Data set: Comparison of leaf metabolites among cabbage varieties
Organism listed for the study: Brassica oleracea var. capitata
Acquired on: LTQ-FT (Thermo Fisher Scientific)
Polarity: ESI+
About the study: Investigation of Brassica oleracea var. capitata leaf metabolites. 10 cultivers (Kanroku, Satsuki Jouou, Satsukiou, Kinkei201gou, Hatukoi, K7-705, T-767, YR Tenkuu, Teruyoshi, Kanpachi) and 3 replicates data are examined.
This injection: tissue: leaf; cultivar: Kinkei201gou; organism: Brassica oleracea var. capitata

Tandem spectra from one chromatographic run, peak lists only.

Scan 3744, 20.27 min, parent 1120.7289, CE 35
777.8262 (60), 890.1541 (30), 892.5289 (40), 897.6162 (30), 934.7695 (69), 948.8599 (44), 983.8875 (54), 989.9597 (100), 1081.0112 (67), 1093.5046 (71)

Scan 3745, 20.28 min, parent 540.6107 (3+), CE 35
266.9390 (34), 273.3523 (54), 368.0336 (38), 409.5472 (31), 425.1616 (22), 439.8641 (22), 497.6131 (30), 502.1490 (34), 736.4174 (100), 801.3015 (27)

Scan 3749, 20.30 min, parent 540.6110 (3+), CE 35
375.0392 (44), 460.0350 (49), 480.6187 (95), 491.1998 (32), 517.1658 (25), 522.9653 (34), 665.8190 (36), 679.8814 (29), 736.4022 (100), 858.6701 (41)

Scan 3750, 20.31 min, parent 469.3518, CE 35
307.1476 (20), 356.9932 (17), 403.2597 (22), 408.8637 (26), 412.0549 (38), 423.0948 (29), 425.0757 (20), 445.0830 (24), 451.0820 (100), 452.3496 (27)

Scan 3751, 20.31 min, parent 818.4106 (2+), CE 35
666.0045 (25), 679.9874 (72), 736.3344 (78), 736.9958 (32), 777.7950 (59), 778.4119 (26), 786.4148 (100), 787.0170 (65), 1164.5496 (66), 1165.5303 (24)

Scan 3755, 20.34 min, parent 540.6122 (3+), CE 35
406.8906 (65), 438.5956 (100), 445.1741 (92), 447.1499 (64), 496.4371 (67), 498.3800 (87), 531.4045 (58), 636.3992 (86), 637.4180 (65), 733.4230 (72)

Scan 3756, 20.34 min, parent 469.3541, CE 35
288.1073 (20), 297.0339 (25), 373.8277 (21), 390.3475 (19), 412.0125 (100), 424.1552 (28), 432.9817 (19), 438.9378 (26), 450.7262 (53), 451.3515 (60)

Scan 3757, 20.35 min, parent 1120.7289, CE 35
546.1766 (47), 770.5272 (17), 778.2850 (16), 790.2749 (34), 890.1405 (37), 973.0679 (37), 990.1638 (100), 1010.6040 (21), 1077.5635 (22), 1093.4860 (39)

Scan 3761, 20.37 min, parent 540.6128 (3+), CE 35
378.1559 (21), 421.7454 (39), 491.4112 (31), 510.8854 (20), 531.1467 (25), 555.2260 (18), 637.6844 (18), 736.3871 (100), 807.2249 (18), 871.9116 (25)

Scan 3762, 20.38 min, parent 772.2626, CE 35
328.3353 (33), 564.2153 (47), 571.0032 (29), 659.3936 (60), 673.3403 (72), 691.7732 (91), 730.2971 (75), 741.5606 (100), 754.4135 (54), 757.1578 (68)

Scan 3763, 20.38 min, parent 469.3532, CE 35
288.0610 (65), 313.2186 (61), 336.8922 (42), 350.0644 (65), 387.7480 (100), 412.0990 (80), 422.8034 (78), 441.8463 (100), 446.7729 (63), 451.1685 (45)

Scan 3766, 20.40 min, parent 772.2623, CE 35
277.1517 (44), 395.4037 (36), 472.4614 (34), 528.3806 (54), 621.2136 (46), 628.8069 (64), 639.3597 (56), 721.2255 (57), 754.2447 (46), 762.7319 (100)

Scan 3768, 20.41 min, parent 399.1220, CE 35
130.1504 (39), 144.1675 (17), 176.9928 (11), 207.1374 (6), 237.0954 (100), 284.0834 (13), 361.0648 (13), 367.2158 (7), 381.1700 (9), 382.2594 (16)

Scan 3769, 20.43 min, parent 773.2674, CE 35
339.3705 (26), 557.2410 (30), 593.0134 (52), 631.4277 (24), 639.9021 (48), 650.5259 (57), 664.3847 (48), 678.6694 (39), 752.9433 (32), 755.2662 (100)

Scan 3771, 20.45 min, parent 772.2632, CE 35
508.3762 (24), 515.3164 (28), 542.2928 (19), 575.3783 (38), 609.2484 (22), 641.1543 (18), 643.1595 (20), 736.1476 (20), 740.1367 (21), 754.3835 (100)

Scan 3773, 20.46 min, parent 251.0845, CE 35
162.9807 (20), 164.1530 (30), 175.0644 (100), 189.1321 (21), 195.0948 (29), 205.0149 (25), 210.0747 (59), 222.9075 (30), 233.1167 (68), 235.0989 (73)

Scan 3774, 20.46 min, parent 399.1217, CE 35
130.1446 (29), 144.1255 (10), 160.1186 (8), 177.1305 (11), 237.1029 (100), 309.3141 (3), 366.0912 (4), 368.1069 (6), 374.2868 (4), 381.0541 (5)

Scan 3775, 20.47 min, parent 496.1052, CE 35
286.1927 (32), 298.0223 (10), 335.0685 (12), 355.2970 (13), 367.2851 (9), 375.0360 (28), 469.6987 (15), 477.9037 (21), 478.8566 (100), 479.5757 (18)

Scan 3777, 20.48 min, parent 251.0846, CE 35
130.1025 (100)

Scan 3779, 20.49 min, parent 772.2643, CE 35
294.1415 (66), 490.4972 (56), 514.4031 (61), 559.2449 (71), 562.6999 (55), 601.9332 (36), 641.2395 (50), 663.8304 (100), 683.2530 (59), 754.2701 (95)

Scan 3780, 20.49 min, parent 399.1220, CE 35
177.1189 (16), 205.0972 (12), 206.1775 (5), 237.1019 (100), 284.1034 (5), 333.2049 (3), 349.1280 (6), 366.3579 (3), 367.1474 (4), 380.8190 (4)

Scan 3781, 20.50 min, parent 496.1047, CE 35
283.1129 (47), 297.8083 (30), 367.0480 (25), 374.9759 (49), 385.0909 (30), 415.4200 (43), 437.4412 (35), 478.1579 (49), 479.2487 (100), 486.7558 (81)

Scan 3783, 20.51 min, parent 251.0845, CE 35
130.0950 (100)

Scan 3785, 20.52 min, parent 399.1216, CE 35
130.1275 (37), 147.1361 (8), 177.1454 (14), 205.0713 (9), 237.1003 (100), 284.1283 (12), 367.0793 (20), 381.1722 (13), 382.2319 (9), 383.0718 (8)

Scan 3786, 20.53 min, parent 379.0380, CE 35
309.9904 (31), 310.9908 (100)

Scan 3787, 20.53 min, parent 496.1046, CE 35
271.0629 (9), 285.3244 (8), 297.0457 (11), 367.2966 (9), 375.0984 (43), 398.3034 (19), 452.3169 (21), 477.0199 (9), 477.9780 (39), 479.1701 (100)

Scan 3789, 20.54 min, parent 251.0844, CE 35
130.0719 (100), 195.1314 (5), 207.1446 (3), 233.2323 (11), 235.1079 (10)

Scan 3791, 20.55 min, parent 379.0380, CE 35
309.9838 (30), 310.9615 (100)

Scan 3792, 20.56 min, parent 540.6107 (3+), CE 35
395.3919 (13), 441.4340 (25), 471.6808 (24), 482.5981 (20), 495.0677 (13), 513.1279 (18), 522.6121 (36), 582.7502 (24), 736.2435 (100), 902.3054 (18)

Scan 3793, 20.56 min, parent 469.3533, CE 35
203.7929 (8), 338.1327 (13), 348.9093 (8), 368.6887 (8), 388.1403 (32), 406.3859 (13), 409.0596 (34), 451.0868 (100), 452.2611 (15), 467.2541 (17)

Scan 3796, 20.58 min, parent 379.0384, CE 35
309.9939 (30), 310.9987 (100)

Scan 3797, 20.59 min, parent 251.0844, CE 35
86.0631 (31), 145.1294 (18), 175.0499 (40), 195.9568 (14), 205.0854 (31), 209.0159 (22), 219.1702 (10), 233.0904 (100), 235.1481 (75), 239.1387 (11)

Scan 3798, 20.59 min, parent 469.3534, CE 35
251.2750 (27), 255.9851 (28), 308.2702 (26), 322.9551 (24), 330.9637 (33), 404.8878 (72), 412.9701 (38), 423.0418 (27), 451.2926 (100), 459.8924 (44)

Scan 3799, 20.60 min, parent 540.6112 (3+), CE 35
378.9183 (64), 399.3642 (70), 451.9392 (65), 481.3581 (62), 482.2183 (81), 499.3159 (44), 509.3475 (100), 525.9136 (51), 528.9101 (51), 804.4704 (50)

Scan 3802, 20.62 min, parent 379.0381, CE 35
309.9047 (28), 311.0253 (100)

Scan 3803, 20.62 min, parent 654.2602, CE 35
281.1178 (9), 439.3697 (11), 442.3712 (7), 456.4553 (16), 457.1229 (100), 473.9285 (7), 474.6542 (13), 482.8200 (4), 592.9271 (5), 608.3560 (20)

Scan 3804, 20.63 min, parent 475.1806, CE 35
169.8353 (33), 195.1336 (73), 313.1039 (39), 345.0306 (32), 359.0626 (27), 393.3837 (65), 443.0594 (52), 457.1324 (100), 466.2643 (28), 467.0739 (40)

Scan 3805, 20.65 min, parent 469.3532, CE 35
278.3272 (58), 338.2993 (29), 352.7409 (25), 357.1953 (33), 388.3093 (64), 422.8612 (59), 436.8040 (30), 448.2405 (63), 451.1393 (100), 451.9072 (60)

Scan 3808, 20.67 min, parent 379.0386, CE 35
310.0584 (42), 310.9454 (100)

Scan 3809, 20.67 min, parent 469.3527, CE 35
223.2359 (7), 323.1535 (5), 336.9628 (7), 388.3438 (66), 406.1281 (6), 413.0396 (11), 422.8660 (22), 450.9623 (100), 452.1402 (32), 460.3357 (8)

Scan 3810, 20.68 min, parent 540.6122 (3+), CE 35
219.2203 (100), 348.2614 (23), 373.0609 (22), 419.3784 (20), 459.4092 (33), 481.4504 (33), 482.8214 (22), 496.8104 (56), 524.4258 (24), 736.2114 (37)

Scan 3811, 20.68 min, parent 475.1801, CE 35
195.0153 (48), 248.1111 (36), 313.0787 (30), 344.3342 (37), 404.2205 (24), 414.6993 (61), 421.4095 (33), 439.2274 (36), 456.9475 (100), 459.4534 (21)

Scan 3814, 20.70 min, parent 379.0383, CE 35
309.9873 (33), 310.9619 (100)

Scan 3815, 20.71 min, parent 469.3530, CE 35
207.2443 (10), 351.3351 (16), 353.0413 (19), 387.7938 (13), 422.9917 (21), 425.2157 (10), 433.0165 (12), 450.9989 (100), 452.8400 (17), 459.0927 (10)

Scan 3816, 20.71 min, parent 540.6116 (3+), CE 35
377.5276 (32), 478.9200 (48), 482.5392 (50), 495.3465 (31), 497.3293 (100), 522.3137 (30), 703.6216 (55), 736.3098 (67), 824.2796 (64), 847.3583 (58)

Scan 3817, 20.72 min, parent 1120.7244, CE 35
645.9750 (30), 832.3280 (30), 878.1531 (81), 987.7126 (49), 989.7927 (100), 992.5741 (40), 1010.6621 (38), 1036.5714 (47), 1062.2186 (30), 1108.6030 (64)

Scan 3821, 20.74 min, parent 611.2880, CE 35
195.1087 (13), 397.2151 (40), 398.2430 (92), 399.3078 (25), 437.2103 (14), 448.2532 (40), 449.2073 (100), 450.2153 (28), 578.2153 (29), 579.2948 (12)

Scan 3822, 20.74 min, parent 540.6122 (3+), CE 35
227.3660 (24), 328.4454 (26), 339.1490 (20), 362.2833 (19), 372.2254 (22), 452.2114 (27), 459.8256 (87), 512.6203 (33), 522.7571 (100), 736.3549 (59)

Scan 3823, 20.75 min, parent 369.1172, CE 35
175.0910 (6), 207.1380 (100), 327.3718 (3), 351.1466 (26)

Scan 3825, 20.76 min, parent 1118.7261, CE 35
919.4185 (43), 1091.2369 (50), 1100.6121 (100)

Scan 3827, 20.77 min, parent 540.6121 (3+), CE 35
483.8074 (4), 491.4517 (21), 497.6632 (8), 509.6354 (9), 523.2153 (4), 525.5944 (7), 582.5309 (5), 680.4730 (6), 736.3535 (100), 736.9793 (43)

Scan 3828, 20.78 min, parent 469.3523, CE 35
307.1467 (56), 336.0017 (49), 351.1566 (43), 358.0195 (26), 422.7955 (62), 433.1218 (26), 440.7171 (31), 450.7720 (100), 451.3937 (56), 452.2248 (28)

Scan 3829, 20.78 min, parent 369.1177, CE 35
174.9594 (5), 177.1148 (3), 207.1106 (100), 327.1476 (4), 328.2724 (4), 351.1667 (24)

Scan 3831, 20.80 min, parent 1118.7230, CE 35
552.4886 (83), 610.3248 (100), 805.9618 (25), 844.1890 (45), 885.1293 (70), 962.8081 (12), 1027.0067 (52), 1029.6194 (44), 1046.5206 (19)

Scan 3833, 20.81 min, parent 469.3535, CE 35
300.1584 (37), 303.2899 (54), 371.8919 (17), 391.9692 (19), 398.4358 (28), 423.0346 (42), 425.4671 (18), 437.5282 (24), 451.0633 (100), 457.4330 (33)

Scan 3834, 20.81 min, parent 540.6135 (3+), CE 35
425.8298 (74), 482.2110 (61), 491.3764 (50), 503.8815 (40), 512.4534 (37), 523.3282 (100), 531.7593 (82), 642.4141 (94), 736.6132 (45), 773.5436 (50)

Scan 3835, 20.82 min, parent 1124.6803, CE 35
994.5842 (8), 995.6409 (6), 1037.6230 (4), 1038.6525 (4), 1065.7063 (97), 1066.6031 (100), 1095.6541 (4), 1096.6405 (3), 1105.6893 (22), 1106.6580 (26)

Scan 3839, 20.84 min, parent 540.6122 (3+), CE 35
377.8337 (85), 408.8461 (44), 459.9006 (58), 466.8201 (55), 478.2551 (44), 522.2297 (100), 523.2177 (75), 671.7612 (38), 744.9367 (47), 902.5490 (36)

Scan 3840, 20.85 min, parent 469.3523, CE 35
304.0503 (35), 338.7127 (43), 405.3522 (57), 412.3063 (52), 413.4776 (52), 414.9165 (39), 433.0285 (62), 434.0943 (45), 451.0600 (100), 458.8537 (94)

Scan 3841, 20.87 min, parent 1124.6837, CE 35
994.5762 (5), 995.6534 (7), 1038.6692 (4), 1065.5916 (62), 1066.6213 (100), 1096.6458 (4), 1105.5791 (12), 1106.6140 (29)

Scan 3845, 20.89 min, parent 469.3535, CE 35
322.1957 (90), 352.1860 (45), 354.4149 (89), 386.6750 (41), 446.3954 (92), 447.1261 (39), 451.4210 (78), 452.4951 (66), 457.8693 (100), 459.7873 (69)

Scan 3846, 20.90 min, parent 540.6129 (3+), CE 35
208.2177 (43), 337.3008 (33), 375.2869 (27), 411.1981 (51), 415.7197 (39), 430.8184 (68), 476.2820 (38), 522.4554 (58), 523.2870 (100), 736.2114 (44)

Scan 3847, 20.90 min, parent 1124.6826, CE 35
994.5771 (6), 995.5720 (8), 1037.6431 (3), 1038.6858 (4), 1065.6284 (74), 1066.5892 (100), 1096.6538 (4), 1105.6249 (16), 1106.6050 (25)

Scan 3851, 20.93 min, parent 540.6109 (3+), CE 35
292.2515 (33), 379.3311 (70), 405.4063 (100), 427.2595 (29), 494.2425 (99), 522.3210 (41), 525.0031 (35), 526.2280 (29), 527.7767 (76), 736.2689 (38)

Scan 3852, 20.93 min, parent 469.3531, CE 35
218.8170 (32), 265.0180 (42), 304.1078 (100), 322.2393 (84), 339.2266 (41), 350.6916 (34), 382.2299 (53), 425.0042 (30), 427.1704 (35), 451.2464 (72)

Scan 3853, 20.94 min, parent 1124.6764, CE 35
994.5621 (5), 995.5781 (7), 1038.6340 (3), 1065.6586 (64), 1066.6113 (100), 1096.6733 (4), 1105.6414 (14), 1106.6669 (24)

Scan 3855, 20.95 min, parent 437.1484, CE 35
308.1275 (100)

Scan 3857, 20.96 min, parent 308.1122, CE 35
130.1147 (8), 179.1570 (5), 244.0997 (22), 262.0304 (100), 280.1101 (5), 290.0464 (5)

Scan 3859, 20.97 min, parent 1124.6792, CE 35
994.6001 (6), 995.6938 (7), 1038.7301 (4), 1065.6943 (83), 1066.6375 (100), 1096.6067 (4), 1105.6597 (19), 1106.6018 (26)

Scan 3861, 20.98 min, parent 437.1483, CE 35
308.0934 (100)

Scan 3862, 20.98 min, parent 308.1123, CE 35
179.0579 (7), 244.0906 (19), 262.0471 (100), 280.0496 (4), 290.0560 (5)

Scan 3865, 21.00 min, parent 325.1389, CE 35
212.2044 (5), 268.1259 (100), 269.2125 (81), 278.8587 (6), 281.9866 (4), 308.0389 (13)

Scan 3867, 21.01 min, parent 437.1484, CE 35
308.1010 (100)

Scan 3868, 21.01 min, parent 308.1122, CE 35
130.0718 (9), 179.1204 (5), 244.0671 (21), 262.1086 (100), 280.0533 (4), 290.0486 (4)

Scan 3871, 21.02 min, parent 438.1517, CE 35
308.0911 (76), 309.0815 (100)

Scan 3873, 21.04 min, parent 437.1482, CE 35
308.0822 (100)

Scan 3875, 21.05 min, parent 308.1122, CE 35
130.1744 (9), 179.1131 (9), 244.1028 (21), 262.1332 (100), 280.0443 (7), 290.1203 (5)

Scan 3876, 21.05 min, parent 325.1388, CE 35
212.1759 (3), 213.1493 (4), 268.1460 (87), 269.2379 (100), 278.8401 (4), 282.1471 (4), 308.2056 (17)

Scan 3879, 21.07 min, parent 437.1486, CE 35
308.0445 (100)

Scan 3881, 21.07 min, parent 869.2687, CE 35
339.0756 (54), 350.9824 (21), 369.0793 (100), 501.0166 (62), 526.9587 (3), 707.0195 (20), 787.4352 (3), 794.4312 (3), 816.9355 (5), 837.1484 (7)

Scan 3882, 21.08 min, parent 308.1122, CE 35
179.0534 (7), 201.9803 (3), 244.0681 (25), 262.0698 (100), 265.9245 (5), 280.0061 (13), 290.1025 (4)

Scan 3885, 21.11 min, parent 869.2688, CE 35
321.2533 (7), 339.0515 (46), 350.9676 (12), 369.1544 (100), 500.9048 (52), 671.1349 (4), 707.0148 (14), 833.0977 (4)

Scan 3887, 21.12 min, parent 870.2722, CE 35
338.9498 (27), 340.2320 (31), 351.9497 (12), 369.0475 (100), 370.1213 (72), 501.0737 (47), 502.0365 (22), 531.2191 (14), 708.1257 (15), 796.3143 (12)

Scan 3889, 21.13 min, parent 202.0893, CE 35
85.0755 (7), 113.0898 (55), 132.0470 (58), 156.1317 (18), 158.9756 (10), 184.9662 (100)

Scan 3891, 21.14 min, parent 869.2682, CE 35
303.3065 (5), 320.8643 (7), 333.2043 (7), 339.1514 (43), 351.1487 (16), 368.9658 (100), 483.0806 (6), 501.0470 (76), 680.3425 (6), 706.8948 (17)

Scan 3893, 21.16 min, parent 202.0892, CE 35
79.0995 (4), 85.1147 (6), 113.0501 (56), 132.1275 (57), 156.1941 (16), 159.0394 (9), 185.0029 (100)

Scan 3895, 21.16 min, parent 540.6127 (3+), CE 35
257.4876 (56), 441.4299 (78), 482.9077 (86), 495.9912 (56), 497.9634 (51), 509.4037 (55), 510.6626 (72), 522.9077 (92), 718.3936 (88), 736.4990 (100)

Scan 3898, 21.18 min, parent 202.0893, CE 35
81.1066 (4), 85.0744 (7), 113.1055 (58), 132.1419 (61), 156.1402 (17), 159.1700 (10), 184.9399 (100)

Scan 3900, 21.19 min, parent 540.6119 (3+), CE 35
309.9448 (42), 459.0955 (45), 476.3417 (53), 495.1757 (28), 510.0825 (35), 522.2837 (46), 523.5253 (24), 528.8120 (100), 531.4580 (29), 625.3715 (27)

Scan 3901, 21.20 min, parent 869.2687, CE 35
339.2114 (28), 369.1281 (100), 501.0550 (61), 579.8986 (19), 723.0932 (23), 801.1861 (27), 813.5443 (17), 837.6202 (21), 847.8324 (19), 851.0521 (21)

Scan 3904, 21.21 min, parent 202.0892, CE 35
85.0779 (5), 132.0248 (56), 156.0991 (17), 159.1495 (10), 184.9301 (100)

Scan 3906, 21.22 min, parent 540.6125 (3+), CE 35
195.1958 (40), 339.5015 (29), 363.1852 (27), 382.3203 (53), 444.0991 (39), 482.8857 (36), 496.4792 (62), 505.0975 (28), 527.2409 (37), 736.5165 (100)

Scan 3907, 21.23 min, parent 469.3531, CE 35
423.1770 (10), 451.2328 (100)

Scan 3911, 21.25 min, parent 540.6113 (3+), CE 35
379.6583 (36), 423.4940 (61), 482.4517 (93), 496.9883 (40), 522.2119 (100), 523.1849 (99), 524.4588 (43), 641.5582 (72), 643.4432 (91), 736.5007 (80)

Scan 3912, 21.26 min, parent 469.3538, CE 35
451.2304 (100)

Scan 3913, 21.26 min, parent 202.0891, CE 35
79.1010 (4), 85.0560 (6), 113.0731 (60), 132.0204 (56), 156.1618 (18), 159.0868 (11), 174.0079 (4), 184.8974 (100)

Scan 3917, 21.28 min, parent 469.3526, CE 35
451.0963 (100)

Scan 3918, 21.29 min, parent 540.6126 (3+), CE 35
307.1056 (34), 308.1105 (73), 328.4692 (38), 400.4447 (43), 420.9263 (46), 512.2460 (41), 522.7444 (81), 680.2195 (50), 736.4084 (100), 801.4401 (48)

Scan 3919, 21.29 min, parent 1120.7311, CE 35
738.6575 (53), 858.0065 (69), 863.2001 (46), 863.8883 (68), 879.4108 (66), 890.2588 (43), 964.3265 (54), 989.9899 (100), 1010.8612 (93), 1093.7469 (66)

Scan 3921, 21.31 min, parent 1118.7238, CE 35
598.0845 (38), 761.9321 (100), 786.2426 (8), 858.3304 (68), 871.0327 (38), 894.3009 (49), 926.1173 (22), 956.0153 (67), 968.0336 (83)
